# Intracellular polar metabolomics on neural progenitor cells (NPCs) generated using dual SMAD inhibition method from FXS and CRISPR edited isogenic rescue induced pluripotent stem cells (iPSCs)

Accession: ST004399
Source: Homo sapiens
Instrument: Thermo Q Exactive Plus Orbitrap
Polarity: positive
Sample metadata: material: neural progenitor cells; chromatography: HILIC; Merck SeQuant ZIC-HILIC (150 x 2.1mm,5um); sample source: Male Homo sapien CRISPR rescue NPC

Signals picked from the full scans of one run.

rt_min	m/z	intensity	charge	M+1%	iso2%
1.49	73.077	6.6e5	-	-	-
1.49	130.123	3.3e5	-	-	-
1.49	178.133	1.2e5	-	-	-
1.49	225.131	9.4e4	-	-	-
1.49	116.090	6.1e4	-	-	-
1.49	181.108	5.0e4	-	-	-
1.49	172.169	4.5e4	-	-	-
1.52	238.199	1.4e5	-	-	-
1.52	128.090	5.7e4	-	-	-
1.52	241.118	5.2e4	-	-	-
1.52	117.066	5.0e4	-	-	-
1.52	192.088	4.8e4	-	-	-
1.52	145.985	4.5e4	-	-	-
1.54	150.077	1.9e5	-	-	-
1.54	122.086	5.9e4	-	-	-
1.54	193.155	4.8e4	-	-	-
1.54	121.040	4.0e4	-	-	-
1.56	178.132	8.6e4	-	-	-
1.56	179.118	6.7e4	-	-	-
1.59	248.113	5.4e4	-	-	-
1.59	321.131	3.6e4	-	-	-
1.59	224.139	3.4e4	-	-	-
1.61	118.091	1.0e5	-	-	-
1.61	268.119	5.4e4	-	-	-
1.61	339.373	4.8e4	-	-	-
1.64	235.080	5.4e4	-	-	-
1.64	97.040	4.8e4	-	-	-
1.64	203.139	4.5e4	-	-	-
1.64	156.991	4.0e4	-	-	-
1.66	151.097	1.1e5	-	-	-
1.66	210.196	7.1e4	-	-	-
1.66	365.157	5.4e4	-	-	-
1.66	198.149	5.1e4	-	-	-
1.66	129.139	4.9e4	-	-	-
1.66	147.076	4.5e4	-	-	-
1.66	174.077	4.5e4	-	-	-
1.66	169.061	3.7e4	-	-	-
1.68	339.311	1.3e5	-	-	-
1.68	199.217	1.3e5	-	-	-
1.68	118.082	1.1e5	-	-	-
1.68	208.023	1.0e5	-	-	-
1.68	178.114	9.6e4	-	-	-
1.68	186.076	8.2e4	-	-	-
1.68	136.056	5.3e4	-	-	-
1.68	87.044	5.1e4	-	-	-
1.68	150.091	3.9e4	-	-	-
1.71	211.180	1.2e5	-	-	-
1.71	204.138	1.1e5	-	-	-
1.71	182.190	7.8e4	-	-	-
1.71	122.077	5.9e4	-	-	-
1.71	123.079	4.5e4	-	-	-
1.71	230.150	4.2e4	-	-	-
1.71	161.128	3.8e4	-	-	-
1.73	178.116	9.1e4	-	-	-
1.73	122.078	7.3e4	-	-	-
1.73	182.165	5.2e4	-	-	-
1.76	766.560	4.9e5	1	43	-
1.76	363.289	4.3e5	-	-	-
1.76	797.530	2.5e5	1	65	-
1.76	764.543	2.2e5	-	-	-
1.76	222.116	2.1e5	-	-	-
1.76	387.289	1.4e5	-	-	-
1.78	337.273	7.0e5	1	20	-
1.78	365.305	7.0e5	1	29	-
1.78	816.574	5.7e5	1	48	-
1.78	311.258	5.5e5	-	-	-
1.78	775.547	5.4e5	1	51	-
1.78	313.273	3.2e5	-	-	-
1.78	605.550	2.9e5	-	-	-
1.78	818.589	2.7e5	-	-	-
1.78	749.531	2.5e5	-	-	-
1.78	361.273	2.0e5	-	-	-
1.78	367.320	2.0e5	-	-	-
1.78	866.589	1.1e5	-	-	-
1.78	549.487	1.1e5	-	-	-
1.78	747.515	1.1e5	-	-	-
1.78	868.604	1.1e5	-	-	-
1.80	814.558	7.9e5	1	46	-
1.80	812.543	7.8e5	1	47	-
1.80	762.527	6.8e5	1	44	-
1.80	504.323	6.1e5	1	32	-
1.80	902.574	5.9e5	1	52	-
1.80	906.603	5.1e5	1	47	-
1.80	372.293	4.1e5	-	-	-
1.80	887.563	4.0e5	1	51	-
1.80	575.503	3.5e5	1	47	-
1.80	838.559	3.3e5	1	47	-
1.80	601.519	3.1e5	-	-	-
1.80	801.553	3.0e5	-	-	-
1.80	786.525	2.6e5	1	55	-
1.80	880.588	2.6e5	-	-	-
1.80	885.548	2.3e5	-	-	-
1.80	810.527	2.1e5	-	-	-
1.80	532.355	1.9e5	-	-	-
1.80	219.174	1.8e5	-	-	-
1.80	599.503	1.7e5	-	-	-
1.80	890.582	1.5e5	-	-	-
1.83	826.588	5.7e5	2	103	-
1.83	429.372	5.7e5	-	-	-
1.83	703.823	5.4e5	3	125	-
1.83	344.261	5.2e5	-	-	-
1.83	490.425	5.1e5	1	43	-
1.83	718.499	5.0e5	3	153	-
1.83	733.174	4.6e5	3	113	-
1.83	726.542	4.3e5	1	44	-
1.83	370.277	4.0e5	1	25	-
1.83	778.574	3.5e5	-	-	-
1.83	689.148	3.4e5	3	152	-
1.83	674.473	3.1e5	3	93	-
1.83	87.175	2.6e5	-	-	-
1.83	783.064	2.3e5	-	-	-
1.83	473.398	2.0e5	-	-	-
1.83	81.505	1.9e5	-	-	-
1.83	796.582	1.8e5	-	-	-
1.83	792.210	1.8e5	3	109	-
1.83	708.511	1.8e5	-	-	-
1.83	487.297	1.4e5	-	-	-
1.83	781.593	1.2e5	-	-	-
1.83	738.535	1.2e5	-	-	-
1.83	863.564	1.1e5	-	-	-
1.85	980.678	8.1e5	2	84	-
1.85	838.630	7.9e5	1	51	-
1.85	836.615	7.5e5	1	52	-
1.85	716.522	7.1e5	1	41	-
1.85	848.600	6.8e5	2	113	-
1.85	742.537	5.6e5	1	50	-
1.85	796.619	4.7e5	1	54	-
1.85	834.600	4.6e5	1	53	-
1.85	654.331	4.2e5	1	35	-
1.85	718.537	4.0e5	-	-	-
1.85	804.574	4.0e5	2	84	-
1.85	760.512	3.7e5	1	62	-
1.85	87.398	3.5e5	-	-	-
1.85	728.557	3.2e5	-	-	-
1.85	747.850	3.2e5	3	150	-
1.85	762.860	2.9e5	3	71	-
1.85	740.522	2.5e5	-	-	-
1.85	777.200	2.2e5	3	100	-
1.85	832.583	2.1e5	1	59	-
1.85	637.304	1.9e5	-	-	-
1.85	755.577	1.8e5	-	-	-
1.85	89.842	1.1e5	-	-	-
1.85	935.644	1.1e5	-	-	-
1.85	82.728	9.0e4	-	-	-
1.88	772.620	7.5e5	1	48	-
1.88	87.511	6.6e5	-	-	-
1.88	770.604	6.0e5	1	49	-
1.88	794.604	5.5e5	1	54	-
1.88	780.552	5.4e5	1	47	-
1.88	768.589	3.9e5	1	60	-
1.88	125.000	3.3e5	-	-	-
1.88	806.570	2.7e5	-	-	-
1.88	466.175	1.7e5	-	-	-
1.88	87.623	1.7e5	-	-	-
1.88	90.066	1.6e5	-	-	-
1.88	433.331	1.6e5	-	-	-
1.88	660.132	1.4e5	3	107	-
1.88	86.952	1.3e5	-	-	-
1.88	84.061	1.2e5	-	-	-
1.88	140.011	1.1e5	-	-	-
1.90	84.397	5.1e5	-	-	-
1.90	754.537	3.2e5	-	-	-
1.90	84.284	3.1e5	-	-	-
1.90	702.543	3.1e5	1	47	-
1.90	293.190	2.9e5	-	-	-
1.90	84.732	2.3e5	-	-	-
1.90	352.157	1.6e5	-	-	-
1.90	82.956	1.2e5	-	-	-
1.92	84.508	6.6e5	-	-	-
1.92	81.506	4.8e5	-	-	-
1.92	728.522	3.9e5	1	52	-
1.92	754.572	3.8e5	-	-	-
1.92	81.393	3.0e5	-	-	-
1.92	716.558	2.8e5	-	-	-
1.92	449.312	2.4e5	-	-	-
1.92	742.573	2.3e5	1	66	-
1.92	81.618	2.2e5	-	-	-
1.92	81.170	2.0e5	-	-	-
1.92	190.144	1.4e5	-	-	-
1.92	78.504	1.3e5	-	-	-
1.92	774.562	1.1e5	-	-	-
1.95	444.331	7.2e5	1	30	-
1.95	400.305	6.1e5	1	22	-
1.95	776.580	4.3e5	1	51	-
1.95	488.358	3.5e5	-	-	-
1.95	300.198	2.5e5	-	-	-
1.95	330.227	2.2e5	-	-	-
1.95	678.506	2.1e5	1	50	-
1.95	421.317	2.0e5	-	-	-
1.95	773.588	1.6e5	-	-	-
1.97	119.049	6.8e5	-	-	-
1.97	415.211	4.8e5	-	-	-
1.97	369.169	3.7e5	-	-	-
1.97	98.984	2.9e5	-	-	-
1.97	237.112	2.5e5	-	-	-
1.97	415.320	1.8e5	-	-	-
1.97	737.576	1.8e5	-	-	-
1.97	383.279	1.8e5	-	-	-
1.97	267.195	1.7e5	-	-	-
1.97	359.164	1.7e5	-	-	-
